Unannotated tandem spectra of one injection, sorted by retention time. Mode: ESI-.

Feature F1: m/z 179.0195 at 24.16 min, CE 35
large, >30% | 65.0131, 65.9970, 109.0028, 136.0137
medium, 5-30% | 108.0189, 179.0221
small, <5% | 93.0081, 152.0087, 161.9926

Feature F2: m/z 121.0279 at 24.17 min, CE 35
large, >30% | 65.9971, 121.0281
medium, 5-30% | 79.9559
small, <5% | 93.0330, 94.0282, 94.9915

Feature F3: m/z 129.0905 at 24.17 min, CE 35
large, >30% | 129.0906
medium, 5-30% | 59.0124
small, <5% | 57.0331, 58.0282, 65.9970, 71.0123, 73.0279, 83.0487, 85.0281, 85.0644, 86.0595, 88.0388, 101.0705, 101.9276, 102.0082, 111.0437

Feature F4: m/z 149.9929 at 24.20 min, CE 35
large, >30% | 106.0032, 149.9930
medium, 5-30% | 121.9980
small, <5% | 65.9970, 97.9867, 107.0067

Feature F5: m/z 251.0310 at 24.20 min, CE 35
large, >30% | 180.0301, 206.0095
medium, 5-30% | 153.0191, 165.0193, 208.0254, 251.0314
small, <5% | 126.0083, 181.0336

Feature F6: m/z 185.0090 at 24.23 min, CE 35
large, >30% | 65.0131, 185.0091
medium, 5-30% | 65.9971, 102.0083, 114.0083, 130.0031, 141.0191, 142.0032, 157.9982
small, <5% | 79.9559, 89.0129, 115.0114, 118.0029, 135.9435, 140.0110, 141.0906, 141.1269, 157.0146

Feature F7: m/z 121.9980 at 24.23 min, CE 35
large, >30% | 94.0282, 121.9983
medium, 5-30% | 65.9970, 66.0333, 67.0004
small, <5% | 58.0741, 61.9945, 90.0086, 108.0771

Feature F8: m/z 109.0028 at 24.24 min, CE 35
large, >30% | 65.0130, 65.9971
medium, 5-30% | 81.9919, 109.0028
small, <5% | 64.0052

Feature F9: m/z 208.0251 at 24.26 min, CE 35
large, >30% | 208.0251
medium, 5-30% | 126.0082, 153.0191, 165.0190, 179.0223, 180.0301
small, <5% | 181.0139, 190.0148, 206.0096

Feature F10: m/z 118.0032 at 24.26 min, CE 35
large, >30% | 118.0032
medium, 5-30% | 65.9971
small, <5% | 67.9331

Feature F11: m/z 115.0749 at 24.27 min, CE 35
large, >30% | 115.0749
medium, 5-30% | 71.0487
small, <5% | 53.0536, 59.0123, 65.9970, 66.9378, 71.0124, 87.0546, 89.0131, 90.0079, 97.0282, 98.0230

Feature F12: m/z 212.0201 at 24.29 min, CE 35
large, >30% | 185.0090, 212.0201
medium, 5-30% | 114.0082, 139.0160, 169.0141
small, <5% | 65.9969, 88.0051, 118.0032, 142.0030, 145.0142

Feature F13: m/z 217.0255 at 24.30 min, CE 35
large, >30% | 190.0144
medium, 5-30% | 217.0255

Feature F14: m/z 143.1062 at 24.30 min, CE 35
large, >30% | 143.1062
small, <5% | 59.0122, 65.9968, 71.0486, 73.0279, 83.0486, 89.0130, 97.0642, 99.0436, 99.0799, 100.0025, 110.9384, 115.0386, 116.0238, 125.0592, 126.0193

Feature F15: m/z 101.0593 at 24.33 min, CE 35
large, >30% | 101.0593
medium, 5-30% | 60.9917
small, <5% | 56.9943, 60.0076

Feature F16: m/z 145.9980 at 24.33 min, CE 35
large, >30% | 65.9971, 145.9981
medium, 5-30% | 102.0083
small, <5% | 67.0005

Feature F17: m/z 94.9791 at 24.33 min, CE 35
large, >30% | 76.9686, 94.9791

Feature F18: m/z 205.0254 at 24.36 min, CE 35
large, >30% | 102.0082, 178.0145, 205.0254
medium, 5-30% | 90.0083, 133.9981, 149.9929
small, <5% | 161.0178, 177.9885, 179.0186

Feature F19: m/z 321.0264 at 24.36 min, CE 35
large, >30% | 165.0193
medium, 5-30% | 190.0145, 266.0210, 293.0321

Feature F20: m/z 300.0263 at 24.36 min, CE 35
large, >30% | 165.0192, 190.0144, 206.0094, 273.0153, 300.0262
medium, 5-30% | 180.0301, 205.0255, 207.0173, 217.0260, 229.0257, 245.0211, 272.0313
small, <5% | 65.9970, 93.0079, 135.9433, 179.0222, 202.0143, 256.0370

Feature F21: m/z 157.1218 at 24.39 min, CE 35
large, >30% | 157.1219
medium, 5-30% | 102.0082, 130.0031
small, <5% | 113.0590, 113.0956

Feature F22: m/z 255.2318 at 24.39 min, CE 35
large, >30% | 255.2319
small, <5% | 190.0147

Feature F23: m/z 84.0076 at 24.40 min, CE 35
large, >30% | 60.0747, 84.0076

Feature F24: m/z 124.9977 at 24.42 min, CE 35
large, >30% | 124.9978
small, <5% | 81.0079, 96.9502

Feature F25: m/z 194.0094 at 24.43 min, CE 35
large, >30% | 65.9971, 102.0083, 194.0094
small, <5% | 164.0116, 166.0148

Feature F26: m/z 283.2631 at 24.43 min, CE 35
large, >30% | 283.2629
small, <5% | 190.0145, 229.0254, 256.0366

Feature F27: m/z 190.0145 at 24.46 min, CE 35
large, >30% | 190.0145
small, <5% | 65.9968, 114.0082, 136.0130, 136.9978, 164.0095

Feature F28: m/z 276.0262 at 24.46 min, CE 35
large, >30% | 206.0095
medium, 5-30% | 180.0302, 190.0144, 205.0256, 249.0158, 276.0272
small, <5% | 102.0080, 178.0143, 194.0095

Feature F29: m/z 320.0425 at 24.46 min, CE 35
large, >30% | 320.0425
medium, 5-30% | 165.0192, 190.0143, 293.0320, 304.0240
small, <5% | 140.0236, 141.0189, 180.0176, 203.0221, 222.0054, 241.0256, 255.0292, 266.0214, 279.0294, 293.0064

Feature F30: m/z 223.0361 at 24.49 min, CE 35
large, >30% | 153.0191, 180.0301
medium, 5-30% | 126.0082, 168.0301, 206.0094, 223.0360
small, <5% | 196.0253

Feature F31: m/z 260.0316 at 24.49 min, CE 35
large, >30% | 190.0145, 217.0255
small, <5% | 206.0094

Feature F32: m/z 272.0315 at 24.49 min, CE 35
large, >30% | 165.0192
medium, 5-30% | 65.9971, 93.0079, 179.0222, 190.0145, 217.0255, 245.0207
small, <5% | 272.0316

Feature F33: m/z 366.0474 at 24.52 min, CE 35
large, >30% | 180.0301, 295.0474, 323.0422, 366.0480
medium, 5-30% | 190.0143, 205.0254, 206.0094, 246.0526, 321.0265, 322.0583, 349.0214
small, <5% | 165.0192, 179.0221, 268.0367, 278.0208, 305.0312, 324.0263, 339.0370

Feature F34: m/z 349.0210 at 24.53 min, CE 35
large, >30% | 165.0192
medium, 5-30% | 157.0141, 190.0143, 266.0209, 293.0319, 294.0154, 321.0262, 349.0202
small, <5% | 206.0095

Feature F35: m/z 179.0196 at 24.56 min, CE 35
large, >30% | 65.0131, 65.9970, 109.0028, 136.0137
medium, 5-30% | 93.0078, 108.0188, 179.0218
small, <5% | 152.0085, 161.9927

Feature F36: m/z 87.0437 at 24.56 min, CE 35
large, >30% | 87.0436
small, <5% | 87.0073, 87.0186

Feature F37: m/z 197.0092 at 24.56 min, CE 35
large, >30% | 65.9970, 102.0083, 126.0083, 169.0142, 197.0090
medium, 5-30% | 114.0083, 118.0031, 142.0029, 153.0190, 169.9977, 170.0110, 170.0179, 190.0155
small, <5% | 111.0185, 141.0189, 154.0258, 156.0064

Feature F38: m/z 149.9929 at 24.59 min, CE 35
large, >30% | 106.0032, 149.9930
medium, 5-30% | 121.9979
small, <5% | 65.9970, 97.9867

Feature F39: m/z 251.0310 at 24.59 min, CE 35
large, >30% | 180.0301, 206.0095
medium, 5-30% | 153.0191, 165.0193, 208.0253, 251.0314
small, <5% | 126.0082, 181.0333

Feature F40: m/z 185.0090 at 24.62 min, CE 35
large, >30% | 65.0130, 185.0091
medium, 5-30% | 65.9970, 102.0083, 114.0082, 130.0032, 141.0191, 142.0031, 157.9982
small, <5% | 89.0128, 90.0081, 115.0115, 118.0032, 135.9436, 140.0116, 141.0905, 142.0222, 157.0140

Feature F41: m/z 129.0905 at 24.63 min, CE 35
large, >30% | 129.0906
medium, 5-30% | 59.0124, 65.9971, 85.0644, 111.0436
small, <5% | 57.0331, 58.0283, 73.0279, 83.0488, 85.0277, 86.0597, 87.0547, 88.0387, 101.0704, 101.9279, 102.0081, 103.9188, 112.0385

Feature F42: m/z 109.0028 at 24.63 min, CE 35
large, >30% | 65.0130, 65.9970
medium, 5-30% | 81.9919, 109.0028
small, <5% | 64.0052

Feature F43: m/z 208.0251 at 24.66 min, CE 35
large, >30% | 208.0252
medium, 5-30% | 126.0082, 153.0191, 179.0223, 180.0302
small, <5% | 165.0193, 181.0143, 190.0145, 206.0092

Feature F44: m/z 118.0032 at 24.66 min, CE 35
large, >30% | 118.0032
medium, 5-30% | 65.9971
small, <5% | 74.0146

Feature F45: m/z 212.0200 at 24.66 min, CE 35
large, >30% | 185.0090, 212.0201
medium, 5-30% | 114.0081, 139.0160, 169.0142
small, <5% | 65.9968, 88.0051, 118.0031, 142.0031, 145.0141

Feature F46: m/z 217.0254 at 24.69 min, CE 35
large, >30% | 190.0144
medium, 5-30% | 217.0255

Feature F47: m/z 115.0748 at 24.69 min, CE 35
large, >30% | 115.0749
medium, 5-30% | 71.0487
small, <5% | 59.0124, 65.9971, 71.0123, 73.0391, 89.0129, 97.0281

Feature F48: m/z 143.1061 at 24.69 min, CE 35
large, >30% | 143.1061
medium, 5-30% | 99.0436
small, <5% | 59.0123, 65.9968, 71.0123, 71.0485, 73.0279, 83.0487, 89.0132, 97.0643, 99.0800, 100.0027, 110.9381, 115.0382, 116.0238, 117.0072, 117.0200, 125.0593

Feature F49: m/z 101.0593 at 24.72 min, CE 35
large, >30% | 60.9917, 101.0593
medium, 5-30% | 60.0077
small, <5% | 56.9943, 58.0282

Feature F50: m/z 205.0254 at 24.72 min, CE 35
large, >30% | 102.0082, 178.0145, 205.0255
medium, 5-30% | 90.0082, 133.9980, 149.9928
small, <5% | 90.0163, 177.9884

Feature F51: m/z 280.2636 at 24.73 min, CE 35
large, >30% | 58.0284, 280.2638
medium, 5-30% | 185.0090, 190.0149, 199.0252, 202.0149, 211.0250, 217.0256, 218.0096, 237.0045, 237.0240
small, <5% | 65.9971, 180.0307, 182.0093, 198.0414, 206.0096, 236.0207, 253.0106

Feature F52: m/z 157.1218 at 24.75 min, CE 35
large, >30% | 102.0083, 157.1220
medium, 5-30% | 130.0032
small, <5% | 113.0590

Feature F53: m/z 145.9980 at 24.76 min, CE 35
large, >30% | 65.9971, 145.9981
medium, 5-30% | 102.0082
small, <5% | 67.0004

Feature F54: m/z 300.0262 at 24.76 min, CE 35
large, >30% | 165.0192, 190.0145, 206.0094, 273.0154, 300.0259
medium, 5-30% | 180.0302, 202.0140, 205.0255, 207.0175, 217.0253, 229.0258, 245.0208, 272.0316
small, <5% | 65.9970, 93.0078, 135.9435, 179.0226, 256.0361

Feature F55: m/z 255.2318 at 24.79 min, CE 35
large, >30% | 255.2319
small, <5% | 184.0252

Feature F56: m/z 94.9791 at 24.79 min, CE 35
large, >30% | 76.9686, 94.9791

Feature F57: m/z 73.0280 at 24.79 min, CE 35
large, >30% | 72.9916, 73.0280

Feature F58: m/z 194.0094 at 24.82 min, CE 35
large, >30% | 65.9971, 102.0083, 194.0094
small, <5% | 142.0031, 166.0146

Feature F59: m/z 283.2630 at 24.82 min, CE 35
large, >30% | 283.2630
medium, 5-30% | 256.0367
small, <5% | 190.0141, 217.0261, 229.0257

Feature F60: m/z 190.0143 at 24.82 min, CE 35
large, >30% | 190.0144
small, <5% | 65.9969, 114.0083, 136.0137, 136.9978, 164.0089

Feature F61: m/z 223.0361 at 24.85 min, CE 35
large, >30% | 153.0190, 180.0301
medium, 5-30% | 126.0082, 206.0094, 223.0362
small, <5% | 168.0302, 179.0222

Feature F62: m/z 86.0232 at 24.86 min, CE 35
large, >30% | 86.0232
small, <5% | 59.0124, 80.1252

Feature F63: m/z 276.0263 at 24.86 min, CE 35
large, >30% | 206.0095
medium, 5-30% | 180.0303, 190.0145, 205.0257, 276.0271
small, <5% | 102.0082, 178.0143, 194.0096, 249.0162

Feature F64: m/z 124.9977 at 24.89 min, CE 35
large, >30% | 124.9978
small, <5% | 81.0082, 100.0080, 110.9643

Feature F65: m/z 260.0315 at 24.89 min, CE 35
large, >30% | 190.0144, 217.0256
small, <5% | 206.0098

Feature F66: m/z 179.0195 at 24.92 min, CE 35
large, >30% | 65.0131, 65.9971, 109.0028, 136.0137
medium, 5-30% | 108.0188, 179.0219
small, <5% | 93.0080, 152.0087

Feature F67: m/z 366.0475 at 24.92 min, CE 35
large, >30% | 180.0301, 295.0474, 366.0480
medium, 5-30% | 190.0143, 205.0254, 206.0091, 246.0525, 268.0359, 278.0211, 321.0266, 322.0586, 323.0422, 349.0214
small, <5% | 153.0192, 165.0193, 185.0091, 305.0316, 339.0366

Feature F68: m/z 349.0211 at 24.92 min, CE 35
large, >30% | 165.0192
medium, 5-30% | 157.0141, 190.0142, 266.0209, 293.0318, 294.0156, 321.0264, 349.0200
small, <5% | 206.0097

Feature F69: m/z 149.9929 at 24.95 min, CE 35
large, >30% | 106.0031, 149.9930
medium, 5-30% | 121.9980
small, <5% | 65.9970, 97.9869

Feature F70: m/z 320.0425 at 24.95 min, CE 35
large, >30% | 320.0425
medium, 5-30% | 165.0193, 190.0144, 293.0321, 304.0241
small, <5% | 112.9977, 140.0237, 141.0188, 180.0173, 206.0098, 222.0046, 241.0253, 255.0287, 266.0207, 268.0367, 279.0280, 293.0058

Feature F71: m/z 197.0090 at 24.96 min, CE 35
large, >30% | 102.0083, 126.0083, 197.0090
medium, 5-30% | 65.9970, 114.0083, 118.0034, 142.0029, 153.0195, 156.0063, 169.0141, 169.9976, 190.0156
small, <5% | 111.0183, 127.0123, 141.0190, 154.0032, 154.0251, 170.0099

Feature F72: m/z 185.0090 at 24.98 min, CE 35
large, >30% | 65.0130, 185.0090
medium, 5-30% | 65.9970, 102.0082, 114.0082, 130.0032, 135.9434, 141.0190, 142.0032, 157.9981
small, <5% | 89.0128, 115.0114, 118.0031, 141.0905, 142.0223, 157.0140

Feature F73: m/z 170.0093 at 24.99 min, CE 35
large, >30% | 65.9971, 118.0033, 142.9637, 144.0188, 170.0100
medium, 5-30% | 67.0004, 89.0130, 90.0082, 100.9865, 102.0082, 114.0081, 116.0240, 126.0992, 127.0158, 127.0749, 142.1221, 152.1064, 153.0906

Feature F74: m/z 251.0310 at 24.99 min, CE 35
large, >30% | 180.0301, 206.0095
medium, 5-30% | 153.0190, 165.0194, 208.0254, 251.0315
small, <5% | 126.0082, 181.0330

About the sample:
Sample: blank or medium control
